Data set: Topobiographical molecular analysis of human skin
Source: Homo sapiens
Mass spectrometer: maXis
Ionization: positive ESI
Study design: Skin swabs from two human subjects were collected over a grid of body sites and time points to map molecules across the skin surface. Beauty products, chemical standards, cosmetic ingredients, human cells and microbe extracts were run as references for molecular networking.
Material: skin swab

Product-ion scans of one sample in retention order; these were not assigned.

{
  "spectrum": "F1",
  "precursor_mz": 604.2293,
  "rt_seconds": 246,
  "masses": [129.066, 183.110, 203.071, 261.108, 291.114, 315.150, 365.133, 366.135, 367.138, 601.335],
  "heights": [54, 48, 48, 178, 63, 50, 999, 229, 83, 89]
}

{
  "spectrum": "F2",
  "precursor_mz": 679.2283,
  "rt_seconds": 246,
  "masses": [195.101, 243.089, 337.103, 338.105, 349.190, 351.215, 365.134, 366.138, 367.138, 374.966],
  "heights": [63, 42, 404, 136, 46, 44, 999, 329, 100, 42]
}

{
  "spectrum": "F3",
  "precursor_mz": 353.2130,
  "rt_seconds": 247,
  "masses": [118.087, 135.954, 141.088, 153.145, 161.100, 184.074, 209.114, 323.098, 335.194, 351.213],
  "heights": [589, 410, 375, 410, 500, 428, 375, 410, 589, 999]
}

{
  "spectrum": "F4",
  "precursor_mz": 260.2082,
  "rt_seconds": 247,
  "masses": [105.053, 106.083, 129.046, 139.070, 147.071, 148.124, 173.068, 184.085, 199.168, 202.090],
  "heights": [144, 199, 127, 121, 121, 127, 127, 132, 999, 127]
}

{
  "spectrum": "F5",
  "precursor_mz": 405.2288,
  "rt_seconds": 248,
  "masses": [125.093, 171.101, 217.140, 227.126, 245.136, 246.139, 369.226, 370.230, 387.234, 388.239],
  "heights": [60, 128, 247, 199, 300, 90, 208, 105, 999, 306]
}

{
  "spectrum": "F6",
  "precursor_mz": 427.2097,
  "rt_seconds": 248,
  "masses": [125.095, 128.065, 150.056, 189.117, 268.058, 277.157, 401.160, 410.219, 425.204, 425.243],
  "heights": [396, 476, 396, 428, 476, 476, 412, 523, 888, 999]
}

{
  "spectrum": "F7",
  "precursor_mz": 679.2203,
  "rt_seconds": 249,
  "masses": [157.102, 337.103, 338.106, 349.197, 365.133, 366.136, 367.140, 455.777, 538.286, 551.303],
  "heights": [57, 579, 191, 54, 999, 338, 95, 54, 52, 59]
}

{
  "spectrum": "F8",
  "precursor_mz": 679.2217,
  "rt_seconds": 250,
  "masses": [337.101, 338.106, 339.096, 365.134, 366.134, 367.134, 386.257, 449.259, 475.779, 554.350],
  "heights": [551, 124, 39, 999, 374, 99, 39, 37, 42, 39]
}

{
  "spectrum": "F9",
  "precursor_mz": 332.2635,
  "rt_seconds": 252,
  "masses": [105.032, 105.072, 142.075, 149.058, 150.060, 150.983, 167.066, 272.165, 314.265, 315.259],
  "heights": [331, 70, 65, 999, 179, 58, 85, 56, 140, 77]
}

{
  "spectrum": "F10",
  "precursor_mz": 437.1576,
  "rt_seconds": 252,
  "masses": [201.111, 210.084, 235.132, 295.149, 317.133, 377.154, 378.157, 401.220, 435.229, 435.268],
  "heights": [219, 137, 187, 210, 214, 999, 219, 155, 301, 611]
}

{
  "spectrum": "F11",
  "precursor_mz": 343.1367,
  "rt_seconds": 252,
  "masses": [105.033, 121.102, 163.074, 163.109, 164.077, 181.127, 185.114, 199.088, 249.197, 285.278],
  "heights": [377, 38, 999, 43, 155, 38, 38, 43, 42, 38]
}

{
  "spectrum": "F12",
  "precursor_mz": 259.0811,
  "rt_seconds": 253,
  "masses": [123.080, 137.060, 141.017, 145.025, 154.957, 164.081, 174.082, 179.003, 246.112, 257.244],
  "heights": [557, 860, 557, 720, 557, 999, 720, 581, 674, 860]
}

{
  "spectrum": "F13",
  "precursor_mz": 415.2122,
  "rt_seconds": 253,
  "masses": [91.053, 125.094, 171.100, 172.103, 189.108, 191.067, 227.125, 228.130, 245.136, 397.220],
  "heights": [184, 250, 598, 302, 552, 237, 999, 223, 184, 250]
}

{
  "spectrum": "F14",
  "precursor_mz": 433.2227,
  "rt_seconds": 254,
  "masses": [125.094, 163.071, 171.099, 189.110, 227.126, 245.137, 246.139, 397.218, 415.230, 416.234],
  "heights": [102, 43, 61, 63, 510, 999, 143, 272, 650, 119]
}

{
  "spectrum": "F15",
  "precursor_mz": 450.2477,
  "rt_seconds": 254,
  "masses": [125.093, 189.110, 227.126, 245.136, 246.140, 397.220, 415.230, 416.230, 417.235, 433.206],
  "heights": [61, 77, 543, 999, 109, 138, 468, 138, 63, 82]
}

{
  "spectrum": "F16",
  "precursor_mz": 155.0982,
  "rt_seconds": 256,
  "masses": [91.054, 95.048, 95.083, 107.084, 109.099, 110.102, 113.057, 119.084, 137.094, 138.096],
  "heights": [48, 48, 121, 46, 999, 152, 48, 79, 334, 99]
}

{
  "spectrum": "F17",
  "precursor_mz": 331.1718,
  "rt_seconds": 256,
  "masses": [105.031, 106.034, 149.058, 150.061, 167.062, 177.085, 226.214, 236.110, 241.069, 270.093],
  "heights": [185, 94, 999, 75, 80, 130, 67, 52, 52, 52]
}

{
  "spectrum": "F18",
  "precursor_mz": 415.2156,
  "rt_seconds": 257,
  "masses": [107.083, 121.096, 125.093, 171.100, 189.110, 190.111, 227.125, 228.131, 396.269, 397.218],
  "heights": [221, 208, 252, 645, 999, 177, 932, 517, 225, 459]
}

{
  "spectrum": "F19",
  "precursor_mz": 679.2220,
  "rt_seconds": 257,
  "masses": [121.059, 131.091, 155.068, 259.117, 337.103, 338.104, 365.133, 366.138, 367.142, 469.072],
  "heights": [36, 38, 38, 36, 476, 104, 999, 251, 78, 46]
}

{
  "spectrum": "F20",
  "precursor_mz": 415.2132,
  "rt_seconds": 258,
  "masses": [125.094, 171.098, 172.105, 189.107, 191.071, 227.126, 228.128, 261.108, 397.218, 401.210],
  "heights": [381, 762, 154, 350, 117, 999, 148, 108, 222, 117]
}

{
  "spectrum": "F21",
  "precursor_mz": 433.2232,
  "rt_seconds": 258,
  "masses": [125.094, 189.110, 227.126, 228.130, 245.135, 246.140, 397.220, 398.222, 415.229, 416.232],
  "heights": [84, 111, 837, 108, 495, 126, 404, 96, 999, 205]
}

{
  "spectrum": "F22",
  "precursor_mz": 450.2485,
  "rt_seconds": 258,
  "masses": [193.122, 227.125, 228.127, 229.130, 245.135, 397.220, 398.221, 415.231, 416.236, 434.229],
  "heights": [82, 643, 144, 92, 291, 244, 159, 999, 176, 102]
}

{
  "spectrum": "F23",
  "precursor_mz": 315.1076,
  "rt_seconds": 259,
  "masses": [105.032, 149.021, 149.059, 150.064, 152.038, 163.078, 177.087, 189.112, 241.145, 313.159],
  "heights": [312, 63, 999, 210, 59, 131, 90, 68, 61, 90]
}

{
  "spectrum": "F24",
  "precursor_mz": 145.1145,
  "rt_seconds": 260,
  "masses": [103.073, 104.078, 108.087, 109.100, 110.109, 115.072, 117.088, 119.024, 123.038, 127.110],
  "heights": [797, 197, 115, 485, 110, 238, 999, 110, 105, 284]
}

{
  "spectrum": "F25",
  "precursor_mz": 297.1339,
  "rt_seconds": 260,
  "masses": [105.070, 107.048, 108.050, 133.063, 134.064, 135.017, 177.089, 189.161, 257.245, 275.254],
  "heights": [58, 999, 138, 102, 36, 32, 38, 29, 44, 25]
}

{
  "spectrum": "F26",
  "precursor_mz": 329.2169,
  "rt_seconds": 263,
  "masses": [105.031, 127.109, 143.106, 149.057, 155.102, 169.087, 173.115, 261.110, 293.165, 293.206],
  "heights": [328, 117, 84, 999, 152, 88, 114, 88, 104, 363]
}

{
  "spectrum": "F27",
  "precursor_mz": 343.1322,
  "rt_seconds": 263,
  "masses": [105.032, 105.072, 115.050, 163.073, 164.075, 165.077, 187.132, 261.214, 309.202, 327.080],
  "heights": [455, 45, 43, 999, 184, 71, 50, 47, 66, 62]
}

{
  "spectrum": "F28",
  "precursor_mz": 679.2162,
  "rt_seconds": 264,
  "masses": [117.065, 163.076, 335.176, 337.102, 338.106, 349.161, 365.132, 366.135, 367.139, 406.057],
  "heights": [64, 64, 101, 474, 192, 48, 999, 243, 112, 53]
}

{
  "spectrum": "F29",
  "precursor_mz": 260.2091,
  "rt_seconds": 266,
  "masses": [106.084, 107.089, 113.056, 143.079, 162.055, 189.073, 191.140, 199.167, 200.172, 209.150],
  "heights": [999, 170, 145, 145, 170, 151, 182, 603, 151, 151]
}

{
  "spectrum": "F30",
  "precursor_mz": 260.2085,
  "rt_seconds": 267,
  "masses": [105.031, 106.085, 133.049, 155.031, 155.142, 199.166, 200.171, 215.087, 235.087, 242.213],
  "heights": [168, 999, 73, 92, 86, 495, 119, 67, 82, 86]
}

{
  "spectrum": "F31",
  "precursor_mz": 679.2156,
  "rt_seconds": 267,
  "masses": [257.149, 325.855, 336.682, 337.102, 337.194, 338.100, 339.108, 365.133, 366.137, 367.136],
  "heights": [41, 43, 43, 500, 50, 143, 50, 999, 200, 106]
}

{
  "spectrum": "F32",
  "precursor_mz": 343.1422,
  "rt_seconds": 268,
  "masses": [105.031, 106.034, 163.074, 164.077, 165.081, 199.088, 221.112, 291.191, 293.228, 341.262],
  "heights": [343, 43, 999, 106, 34, 25, 31, 60, 34, 42]
}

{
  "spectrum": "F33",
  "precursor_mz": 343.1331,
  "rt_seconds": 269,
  "masses": [105.032, 106.035, 159.122, 163.073, 164.079, 165.076, 219.097, 227.118, 247.173, 257.102],
  "heights": [386, 67, 41, 999, 132, 60, 46, 46, 41, 41]
}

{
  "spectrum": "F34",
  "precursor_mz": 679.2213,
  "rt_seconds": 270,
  "masses": [180.002, 275.217, 337.102, 338.103, 339.113, 365.133, 366.135, 367.143, 675.800, 676.405],
  "heights": [36, 35, 641, 112, 42, 999, 287, 59, 36, 33]
}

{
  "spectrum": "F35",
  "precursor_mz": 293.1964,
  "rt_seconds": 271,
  "masses": [101.059, 139.069, 140.058, 152.065, 153.069, 169.064, 211.074, 212.081, 217.153, 222.115],
  "heights": [83, 83, 79, 96, 126, 119, 999, 235, 79, 79]
}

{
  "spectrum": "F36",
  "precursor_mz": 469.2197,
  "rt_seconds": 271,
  "masses": [116.054, 122.069, 124.076, 151.005, 261.112, 320.146, 372.115, 417.303, 427.096, 435.274],
  "heights": [902, 870, 773, 870, 999, 870, 837, 773, 773, 966]
}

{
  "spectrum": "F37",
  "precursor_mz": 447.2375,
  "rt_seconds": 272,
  "masses": [149.018, 149.058, 193.086, 227.127, 241.141, 245.135, 259.149, 411.233, 429.247, 430.249],
  "heights": [274, 290, 149, 246, 503, 463, 391, 197, 999, 218]
}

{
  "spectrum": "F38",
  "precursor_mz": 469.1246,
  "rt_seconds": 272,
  "masses": [107.089, 115.052, 130.044, 181.087, 211.793, 242.154, 275.273, 466.244, 467.222, 467.270],
  "heights": [555, 622, 688, 555, 555, 533, 732, 843, 999, 644]
}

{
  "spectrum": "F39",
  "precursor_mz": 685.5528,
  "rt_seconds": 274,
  "masses": [220.143, 240.230, 241.234, 266.043, 337.099, 343.293, 344.295, 542.168, 564.262, 623.295],
  "heights": [132, 999, 136, 96, 89, 475, 339, 103, 96, 89]
}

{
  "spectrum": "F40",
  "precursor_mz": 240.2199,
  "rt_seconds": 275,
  "masses": [95.088, 105.031, 137.095, 163.075, 164.076, 167.102, 201.025, 201.130, 204.053, 219.091],
  "heights": [165, 899, 159, 999, 304, 172, 185, 165, 165, 238]
}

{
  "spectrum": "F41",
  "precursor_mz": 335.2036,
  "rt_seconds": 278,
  "masses": [104.998, 105.032, 123.040, 146.060, 149.057, 150.059, 150.090, 151.064, 179.000, 243.142],
  "heights": [271, 271, 271, 284, 999, 629, 345, 370, 308, 321]
}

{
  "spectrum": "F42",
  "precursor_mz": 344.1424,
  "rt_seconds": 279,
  "masses": [105.032, 106.038, 163.073, 164.076, 191.144, 240.230, 246.059, 307.185, 325.195, 330.173],
  "heights": [508, 67, 999, 124, 40, 163, 43, 82, 53, 42]
}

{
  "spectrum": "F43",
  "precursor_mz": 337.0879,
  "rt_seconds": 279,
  "masses": [186.002, 188.071, 226.220, 236.113, 269.162, 279.166, 288.150, 298.989, 335.182, 335.216],
  "heights": [167, 167, 174, 210, 167, 268, 217, 174, 999, 651]
}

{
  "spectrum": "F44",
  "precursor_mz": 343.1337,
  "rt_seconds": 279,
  "masses": [105.032, 106.035, 107.041, 163.073, 164.076, 234.101, 240.231, 241.233, 314.116, 340.186],
  "heights": [654, 124, 54, 999, 130, 57, 469, 73, 63, 57]
}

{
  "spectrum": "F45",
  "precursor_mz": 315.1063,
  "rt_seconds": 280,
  "masses": [105.032, 106.036, 125.094, 149.058, 150.059, 177.090, 209.112, 223.029, 313.158, 313.270],
  "heights": [449, 64, 52, 999, 102, 94, 41, 42, 86, 49]
}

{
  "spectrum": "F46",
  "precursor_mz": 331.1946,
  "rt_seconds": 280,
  "masses": [105.032, 106.073, 113.130, 149.058, 150.062, 155.103, 171.098, 181.154, 189.111, 277.212],
  "heights": [155, 46, 48, 999, 239, 89, 175, 52, 190, 82]
}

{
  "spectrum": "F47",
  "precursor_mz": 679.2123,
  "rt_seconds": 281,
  "masses": [109.065, 337.102, 337.198, 338.104, 339.106, 365.132, 366.136, 367.137, 577.343, 652.071],
  "heights": [49, 723, 63, 148, 109, 999, 359, 63, 50, 66]
}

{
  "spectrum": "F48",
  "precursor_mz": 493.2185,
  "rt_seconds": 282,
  "masses": [135.080, 145.103, 227.128, 319.165, 331.210, 341.199, 455.261, 491.180, 491.251, 491.289],
  "heights": [510, 574, 850, 510, 531, 574, 999, 553, 701, 935]
}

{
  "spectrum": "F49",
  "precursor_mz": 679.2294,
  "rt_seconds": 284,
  "masses": [212.091, 291.128, 337.102, 338.106, 339.105, 365.133, 365.282, 366.136, 367.138, 562.596],
  "heights": [33, 35, 836, 127, 58, 999, 35, 304, 54, 34]
}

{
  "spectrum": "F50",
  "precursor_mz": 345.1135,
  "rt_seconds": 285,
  "masses": [105.032, 106.037, 163.073, 164.078, 165.088, 240.231, 241.234, 286.075, 307.157, 343.295],
  "heights": [544, 47, 999, 235, 47, 115, 47, 55, 45, 81]
}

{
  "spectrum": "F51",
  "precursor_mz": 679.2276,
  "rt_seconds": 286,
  "masses": [337.102, 338.103, 363.252, 365.133, 365.186, 366.138, 367.136, 383.223, 663.360, 676.301],
  "heights": [554, 126, 31, 999, 44, 212, 69, 38, 34, 48]
}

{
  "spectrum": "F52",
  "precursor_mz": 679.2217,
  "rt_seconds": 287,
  "masses": [233.071, 334.203, 337.102, 338.105, 365.133, 366.135, 367.139, 370.158, 457.240, 500.285],
  "heights": [50, 50, 634, 123, 999, 321, 39, 36, 45, 39]
}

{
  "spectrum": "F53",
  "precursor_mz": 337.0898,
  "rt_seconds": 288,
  "masses": [105.027, 154.114, 160.084, 247.239, 254.148, 286.169, 306.172, 326.150, 335.180, 335.216],
  "heights": [74, 83, 74, 77, 86, 98, 83, 74, 172, 999]
}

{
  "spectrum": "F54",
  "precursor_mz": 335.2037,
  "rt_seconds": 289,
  "masses": [105.031, 112.121, 122.905, 149.057, 150.060, 161.057, 194.106, 199.021, 319.181, 333.169],
  "heights": [382, 397, 353, 999, 676, 338, 411, 367, 411, 558]
}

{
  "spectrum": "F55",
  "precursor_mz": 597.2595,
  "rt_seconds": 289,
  "masses": [95.086, 121.067, 135.112, 149.103, 244.166, 337.105, 365.130, 485.578, 540.327, 595.343],
  "heights": [852, 852, 764, 676, 705, 823, 999, 764, 705, 882]
}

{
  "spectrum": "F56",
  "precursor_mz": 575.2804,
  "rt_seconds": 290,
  "masses": [125.093, 227.126, 233.077, 261.104, 337.100, 365.134, 387.197, 397.228, 415.222, 557.293],
  "heights": [198, 339, 173, 562, 999, 296, 393, 191, 307, 310]
}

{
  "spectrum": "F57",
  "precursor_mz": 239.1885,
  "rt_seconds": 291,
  "masses": [105.032, 109.101, 139.079, 163.073, 164.075, 183.083, 194.198, 203.180, 204.182, 211.203],
  "heights": [676, 127, 109, 999, 208, 109, 106, 211, 106, 327]
}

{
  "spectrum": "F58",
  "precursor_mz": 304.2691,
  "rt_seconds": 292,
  "masses": [97.064, 107.087, 122.080, 133.045, 191.105, 225.177, 256.263, 257.260, 262.131, 289.165],
  "heights": [793, 705, 764, 764, 793, 764, 999, 999, 764, 734]
}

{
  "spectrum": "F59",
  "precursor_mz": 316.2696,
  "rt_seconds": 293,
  "masses": [105.031, 106.037, 127.113, 149.057, 150.061, 155.103, 177.088, 178.088, 233.182, 279.189],
  "heights": [286, 100, 83, 999, 161, 90, 259, 90, 103, 115]
}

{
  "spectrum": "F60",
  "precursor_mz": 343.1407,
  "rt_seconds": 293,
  "masses": [105.032, 106.035, 143.105, 163.073, 164.078, 165.088, 202.995, 277.207, 284.031, 341.268],
  "heights": [464, 66, 41, 999, 158, 63, 44, 42, 42, 42]
}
